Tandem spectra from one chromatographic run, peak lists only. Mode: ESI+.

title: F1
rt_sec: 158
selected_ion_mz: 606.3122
ions:
  606.3118: 100
  561.3059: 9
  560.3043: 17
  525.2822: 10
  237.0960: 5
  236.0913: 40
  208.0960: 8
  191.0894: 6
  190.0858: 68
  175.0660: 4

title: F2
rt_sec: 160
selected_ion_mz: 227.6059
ions:
  208.0576: 12
  207.0532: 65
  205.0907: 100
  183.0778: 94
  181.0390: 24
  174.0702: 15
  163.0255: 18
  161.0639: 68
  145.0159: 26
  139.0525: 21

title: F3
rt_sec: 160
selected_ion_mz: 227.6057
ions:
  208.0533: 15
  207.0558: 30
  205.0906: 100
  189.0420: 36
  183.0769: 75
  174.0704: 16
  163.0300: 19
  161.0681: 40
  145.0175: 39
  139.0534: 17

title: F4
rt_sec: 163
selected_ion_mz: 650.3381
ions:
  650.3391: 100
  605.3403: 4
  604.3326: 11
  569.3112: 5
  237.0952: 5
  236.0913: 28
  208.0954: 7
  191.0900: 7
  190.0862: 49
  175.0634: 4

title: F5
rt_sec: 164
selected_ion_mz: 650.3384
ions:
  650.3391: 100
  605.3336: 5
  604.3323: 12
  569.3105: 7
  237.0982: 2
  236.0910: 23
  208.0974: 7
  191.0889: 6
  190.0864: 45
  175.0628: 3

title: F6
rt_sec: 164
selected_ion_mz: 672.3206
ions:
  672.3256: 100
  670.3134: 13
  670.2499: 9
  669.2148: 10
  626.3248: 14
  476.2458: 7
  283.1490: 7
  279.0982: 8
  278.9643: 7
  175.0747: 8

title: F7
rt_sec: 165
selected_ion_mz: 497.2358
ions:
  497.2367: 100
  495.2413: 83

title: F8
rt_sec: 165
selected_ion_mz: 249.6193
ions:
  233.0702: 27
  227.1048: 100
  207.0556: 32
  205.0893: 22
  189.0425: 20
  183.0775: 27
  181.0392: 19
  163.0275: 19
  161.0641: 36
  145.0180: 19

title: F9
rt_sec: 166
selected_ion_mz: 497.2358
ions:
  497.2369: 49
  495.2418: 100
  437.2354: 7

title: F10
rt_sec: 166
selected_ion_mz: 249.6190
ions:
  233.0737: 18
  227.1042: 100
  207.0526: 41
  205.0908: 38
  189.0399: 17
  174.0731: 17
  163.0265: 32
  161.0646: 35
  145.0154: 19
  139.0518: 18

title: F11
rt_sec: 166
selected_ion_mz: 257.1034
ions:
  257.1039: 100
  213.0773: 20
  205.0826: 14
  205.0120: 22
  204.0781: 14
  182.0573: 18
  174.0735: 20
  161.0646: 18
  160.0462: 24
  147.0416: 20

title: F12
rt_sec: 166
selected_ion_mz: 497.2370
ions:
  497.2398: 14
  495.2415: 100
  437.2363: 11

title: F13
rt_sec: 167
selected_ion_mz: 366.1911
ions:
  366.1893: 100
  364.1861: 4
  321.1861: 7
  320.1895: 38
  318.1725: 4
  190.0864: 6
  187.0743: 11
  175.0792: 4
  161.0588: 8
  137.0582: 6

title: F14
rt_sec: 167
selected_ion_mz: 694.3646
ions:
  694.3646: 100
  649.3560: 8
  648.3585: 16
  613.3400: 6
  237.0991: 3
  236.0918: 41
  208.0948: 8
  191.0903: 5
  190.0857: 63
  175.0672: 4

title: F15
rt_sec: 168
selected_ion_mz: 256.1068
ions:
  256.1075: 100
  227.1021: 14
  205.0939: 30
  203.0731: 14
  196.0899: 17
  195.0528: 15
  183.0815: 15
  174.0747: 30
  160.0442: 15
  146.0430: 19

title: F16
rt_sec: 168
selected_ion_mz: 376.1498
ions:
  376.1484: 100
  374.1460: 8
  315.1732: 20
  252.1461: 6
  178.0837: 6
  167.0250: 6
  165.0652: 9
  153.0774: 40
  149.0697: 12
  138.0547: 8

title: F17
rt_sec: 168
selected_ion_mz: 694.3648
ions:
  694.3640: 100
  649.3613: 4
  648.3583: 10
  613.3411: 4
  237.0969: 2
  236.0919: 25
  208.0972: 6
  191.0900: 6
  190.0863: 38
  175.0618: 3

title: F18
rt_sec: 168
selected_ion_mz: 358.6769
ions:
  358.6785: 100
  336.1809: 7
  335.6725: 15
  236.0937: 15
  191.0910: 10
  190.0864: 60
  175.0698: 15
  163.0732: 8
  149.0612: 10
  131.0479: 12

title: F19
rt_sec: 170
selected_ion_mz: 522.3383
ions:
  522.3381: 5
  520.3325: 89
  505.3120: 6
  504.3086: 22
  503.3060: 100
  271.1300: 5
  221.1374: 8
  177.1114: 20
  133.0852: 47
  89.0588: 40

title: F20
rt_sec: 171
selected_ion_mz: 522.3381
ions:
  522.3389: 5
  520.3325: 89
  505.3116: 5
  504.3099: 22
  503.3064: 100
  265.1642: 5
  221.1381: 8
  177.1118: 21
  133.0853: 43
  89.0587: 38

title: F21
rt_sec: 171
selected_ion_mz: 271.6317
ions:
  251.0817: 46
  249.1165: 100
  233.0674: 28
  227.1019: 28
  207.0563: 39
  205.0914: 19
  196.0859: 16
  183.0758: 17
  163.0288: 23
  161.0620: 20

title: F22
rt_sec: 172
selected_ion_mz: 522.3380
ions:
  520.3330: 89
  505.3094: 5
  504.3104: 23
  503.3063: 100
  221.1384: 7
  177.1116: 22
  134.0882: 4
  133.0852: 40
  89.0590: 36

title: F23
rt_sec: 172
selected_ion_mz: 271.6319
ions:
  251.0806: 45
  249.1190: 100
  233.0685: 31
  227.1033: 48
  207.0570: 22
  196.0867: 24
  189.0409: 15
  183.0775: 27
  163.0273: 18
  161.0664: 26

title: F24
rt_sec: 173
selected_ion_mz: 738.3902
ions:
  738.3917: 100
  693.3843: 7
  692.3892: 16
  657.3666: 10
  237.0910: 6
  236.0910: 45
  208.0958: 12
  191.0907: 9
  190.0854: 63
  175.0655: 3

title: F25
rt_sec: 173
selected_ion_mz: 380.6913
ions:
  380.6892: 100
  378.2158: 5
  357.6938: 13
  274.1701: 4
  236.0920: 21
  208.0999: 5
  191.0907: 6
  190.0864: 32
  175.0646: 9
  149.0582: 5

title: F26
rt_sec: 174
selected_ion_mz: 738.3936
ions:
  738.3900: 100
  692.3830: 14
  658.3654: 6
  657.3663: 37
  237.0977: 9
  236.0905: 48
  231.1030: 4
  190.0860: 77
  175.0606: 7
  172.0751: 10

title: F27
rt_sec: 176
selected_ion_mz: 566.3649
ions:
  566.3643: 5
  564.3593: 100
  549.3381: 4
  548.3358: 16
  547.3325: 67
  221.1384: 6
  177.1123: 16
  133.0854: 32
  89.0589: 32

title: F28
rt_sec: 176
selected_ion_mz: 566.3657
ions:
  566.3643: 5
  564.3591: 100
  548.3365: 18
  547.3327: 68
  221.1380: 5
  177.1117: 15
  133.0853: 31
  89.0588: 28

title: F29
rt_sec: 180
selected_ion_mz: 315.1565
ions:
  315.1564: 100
  293.1431: 8
  277.0938: 4
  251.0822: 5
  240.1138: 3
  233.0695: 5
  218.0995: 4
  207.0559: 4
  189.0398: 3
  89.0590: 3

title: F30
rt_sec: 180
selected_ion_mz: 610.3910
ions:
  610.3894: 6
  608.3849: 100
  592.3620: 14
  591.3591: 49
  177.1119: 12
  133.0854: 29
  89.0587: 28

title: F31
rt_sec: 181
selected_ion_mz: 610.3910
ions:
  610.3918: 5
  608.3850: 100
  592.3639: 13
  591.3578: 45
  177.1121: 12
  133.0855: 31
  89.0588: 33

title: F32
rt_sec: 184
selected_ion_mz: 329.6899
ions:
  283.1752: 6
  221.1363: 17
  210.1172: 15
  188.1030: 28
  177.1106: 21
  166.0902: 49
  144.0763: 72
  133.0857: 80
  107.0681: 7
  89.0583: 100

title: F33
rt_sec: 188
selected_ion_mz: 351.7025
ions:
  221.1366: 14
  210.1151: 12
  188.1027: 32
  177.1114: 33
  166.0890: 56
  144.0770: 60
  134.0880: 6
  133.0848: 47
  90.0626: 7
  89.0590: 100

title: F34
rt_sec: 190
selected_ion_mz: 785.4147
ions:
  785.4144: 100
  782.4636: 2
  781.4683: 4
  764.4396: 2
  589.2531: 1
  479.0313: 1
  305.1066: 1
  178.1115: 1
  133.0838: 3
  89.0583: 2

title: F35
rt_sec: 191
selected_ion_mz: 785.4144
ions:
  785.4131: 100
  782.4616: 2
  781.4564: 9
  772.9199: 1
  723.4493: 1
  698.2469: 1
  639.9385: 1
  174.0829: 1
  89.0579: 2
  87.0435: 1

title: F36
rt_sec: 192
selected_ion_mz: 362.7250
ions:
  221.1376: 8
  177.1127: 44
  155.0988: 24
  146.0927: 14
  133.0851: 79
  124.0804: 19
  102.0671: 18
  89.0589: 100
  87.0426: 8
  80.0545: 18

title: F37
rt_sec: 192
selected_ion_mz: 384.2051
ions:
  384.2046: 100
  382.1967: 2
  381.6986: 5
  373.7169: 3
  210.1135: 3
  188.1021: 4
  166.0901: 6
  144.0770: 4
  133.0853: 6
  89.0592: 10

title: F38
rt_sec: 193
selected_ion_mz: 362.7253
ions:
  221.1373: 14
  199.1264: 12
  177.1126: 44
  155.0988: 31
  146.0931: 7
  133.0852: 84
  124.0800: 17
  102.0675: 20
  89.0587: 100
  80.0543: 21

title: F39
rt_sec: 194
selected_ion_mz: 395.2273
ions:
  395.2273: 8
  232.1279: 10
  221.1398: 14
  199.1261: 14
  188.1024: 36
  177.1119: 42
  166.0911: 38
  144.0766: 33
  133.0855: 71
  89.0588: 100

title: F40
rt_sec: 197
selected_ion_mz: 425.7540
ions:
  417.2400: 53
  232.1295: 19
  221.1358: 18
  210.1174: 18
  188.1019: 35
  177.1116: 32
  166.0893: 29
  144.0779: 38
  133.0854: 75
  89.0586: 100

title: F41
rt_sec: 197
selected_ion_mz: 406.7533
ions:
  221.1407: 10
  199.1237: 15
  177.1123: 52
  155.1001: 30
  146.0931: 14
  133.0854: 100
  124.0793: 16
  102.0673: 23
  89.0587: 94
  80.0539: 11

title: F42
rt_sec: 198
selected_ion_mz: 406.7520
ions:
  221.1377: 13
  199.1256: 18
  177.1123: 51
  155.0986: 31
  146.0946: 18
  133.0857: 100
  124.0799: 22
  102.0673: 22
  89.0589: 98
  80.0535: 19

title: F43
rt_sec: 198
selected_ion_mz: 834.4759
ions:
  834.4764: 100
  831.5342: 2
  831.3900: 1
  830.5216: 6
  681.1870: 1
  496.5197: 1
  89.0601: 2

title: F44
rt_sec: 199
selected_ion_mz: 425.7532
ions:
  417.2433: 53
  232.1306: 16
  221.1412: 17
  210.1160: 34
  188.1022: 46
  177.1124: 30
  166.0905: 43
  144.0768: 20
  133.0855: 100
  89.0584: 85

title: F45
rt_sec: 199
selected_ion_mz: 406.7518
ions:
  221.1361: 13
  199.1245: 15
  177.1111: 48
  155.0976: 24
  146.0942: 9
  133.0852: 74
  124.0808: 18
  102.0677: 13
  89.0589: 100
  80.0544: 12

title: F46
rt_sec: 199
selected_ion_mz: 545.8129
ions:
  375.2052: 22
  239.1596: 21
  236.0921: 79
  190.0863: 100
  178.1120: 22
  177.1126: 22
  149.0541: 30
  134.0900: 26
  133.0854: 100
  89.0587: 88

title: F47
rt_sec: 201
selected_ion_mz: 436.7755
ions:
  221.1387: 26
  199.1261: 25
  188.1031: 20
  177.1112: 66
  166.0879: 18
  155.0998: 17
  144.0777: 17
  133.0848: 100
  89.0584: 79
  87.0428: 11

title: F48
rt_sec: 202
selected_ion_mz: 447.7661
ions:
  439.7543: 26
  439.2539: 46
  232.1286: 23
  210.1167: 33
  188.1036: 49
  177.1117: 30
  166.0896: 35
  144.0775: 29
  133.0844: 100
  89.0587: 100

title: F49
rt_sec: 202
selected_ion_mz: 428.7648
ions:
  221.1403: 16
  199.1243: 20
  177.1131: 51
  155.0988: 29
  133.0852: 100
  131.0711: 9
  124.0808: 19
  102.0670: 16
  89.0585: 85
  80.0532: 14

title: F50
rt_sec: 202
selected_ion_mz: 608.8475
ions:
  601.3373: 29
  600.8370: 81
  600.3446: 100
  597.8575: 25
  589.3470: 49
  393.2086: 24
  217.1020: 26
  177.1134: 33
  133.0847: 83
  89.0580: 95

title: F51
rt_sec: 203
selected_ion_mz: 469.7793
ions:
  461.7668: 35
  461.2687: 48
  232.1292: 24
  221.1373: 27
  210.1158: 33
  188.1012: 37
  177.1122: 41
  144.0776: 27
  133.0851: 90
  89.0590: 100

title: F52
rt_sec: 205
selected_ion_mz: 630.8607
ions:
  630.8575: 67
  623.3546: 32
  622.8563: 63
  622.3467: 100
  611.8539: 33
  349.1820: 32
  305.1574: 21
  177.1124: 36
  133.0842: 49
  89.0588: 54

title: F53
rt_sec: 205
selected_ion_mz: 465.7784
ions:
  221.1380: 31
  195.0911: 22
  177.1111: 39
  173.0881: 22
  155.1024: 33
  147.0638: 20
  134.0915: 25
  133.0849: 95
  103.0380: 56
  89.0582: 100

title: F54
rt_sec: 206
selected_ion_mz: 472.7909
ions:
  221.1394: 19
  199.1266: 19
  177.1132: 71
  155.0989: 24
  146.0943: 9
  133.0851: 100
  124.0808: 14
  102.0667: 15
  89.0586: 75
  87.0417: 9

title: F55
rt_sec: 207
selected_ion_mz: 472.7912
ions:
  221.1388: 16
  199.1235: 14
  177.1118: 50
  155.0982: 21
  133.0855: 100
  124.0796: 20
  102.0673: 13
  89.0592: 79
  87.0424: 10
  80.0533: 10

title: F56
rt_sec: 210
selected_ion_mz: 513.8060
ions:
  505.2942: 36
  232.1301: 26
  221.1375: 33
  188.1029: 25
  177.1122: 66
  166.0885: 30
  144.0773: 24
  133.0853: 100
  124.0791: 32
  89.0581: 92

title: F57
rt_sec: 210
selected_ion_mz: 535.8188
ions:
  535.8192: 48
  527.8068: 37
  527.3073: 59
  232.1301: 20
  210.1184: 32
  188.1050: 20
  177.1116: 36
  166.0899: 22
  133.0853: 100
  89.0590: 85

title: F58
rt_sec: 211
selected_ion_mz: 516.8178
ions:
  265.1649: 11
  243.1524: 14
  221.1380: 28
  199.1247: 27
  177.1121: 65
  155.0991: 28
  133.0854: 100
  89.0589: 88
  87.0422: 16
  80.0542: 12

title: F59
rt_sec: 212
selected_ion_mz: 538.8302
ions:
  265.1650: 8
  221.1388: 39
  199.1257: 34
  177.1112: 77
  155.0990: 26
  133.0856: 100
  124.0798: 12
  89.0584: 74
  87.0425: 15
  80.0538: 10

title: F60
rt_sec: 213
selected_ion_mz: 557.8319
ions:
  557.8293: 63
  549.8198: 21
  549.3201: 53
  547.3396: 25
  546.8437: 29
  254.1442: 27
  177.1119: 30
  166.0899: 26
  133.0851: 100
  89.0594: 81

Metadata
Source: Homo sapiens
Instrument: maXis
Study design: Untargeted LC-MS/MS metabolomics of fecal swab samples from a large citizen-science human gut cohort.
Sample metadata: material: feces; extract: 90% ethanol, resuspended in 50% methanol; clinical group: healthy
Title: AmericanGut3K dataset
Keywords: Fecal
Repository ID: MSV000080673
